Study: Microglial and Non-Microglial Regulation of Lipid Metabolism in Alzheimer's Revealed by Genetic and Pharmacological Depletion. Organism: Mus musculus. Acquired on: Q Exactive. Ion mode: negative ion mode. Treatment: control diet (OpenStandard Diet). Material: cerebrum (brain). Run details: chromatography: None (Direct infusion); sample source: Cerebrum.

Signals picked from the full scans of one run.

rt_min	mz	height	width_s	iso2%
2.99	673.394	3.8e5	5	-
2.99	987.840	3.6e5	5	-
3.00	834.528	1.3e7	5	18
3.00	678.434	1.2e7	5	-
3.00	885.548	5.0e6	5	-
3.00	788.543	3.2e6	5	16
3.00	786.528	1.1e6	5	-
3.00	857.516	1.1e6	5	-
3.00	883.532	1.1e6	5	-
3.00	810.528	1.1e6	5	16
3.00	726.370	8.4e5	2	-
3.00	779.517	7.8e5	5	-
3.00	748.476	6.7e5	5	-
3.00	619.415	5.4e5	5	-
3.00	839.561	5.1e5	5	-
3.00	565.437	4.5e5	2	-
3.00	760.512	4.3e5	5	-
3.00	744.481	4.0e5	5	-
3.00	708.435	3.9e5	2	-
3.00	756.380	3.8e5	2	-
3.00	882.527	3.6e5	5	-
3.04	986.835	2.1e6	4	-
3.04	591.401	9.3e5	4	-
3.04	857.465	8.1e5	3	14
3.04	827.455	5.4e5	3	-
3.04	603.321	5.0e5	4	-
3.04	673.479	4.9e5	3	-
3.04	920.844	4.8e5	4	-
3.04	771.392	4.1e5	4	-
3.04	887.476	4.0e5	3	-
3.04	632.328	2.8e5	4	-
3.06	852.840	4.2e5	4	-
3.06	756.380	2.8e5	3	-
3.07	834.526	1.7e7	4	15
3.07	678.433	1.5e7	4	8
3.07	885.547	6.1e6	3	15
3.07	572.307	6.1e6	4	6
3.07	788.542	3.9e6	4	24
3.07	778.512	2.3e6	3	-
3.07	628.369	2.0e6	4	9
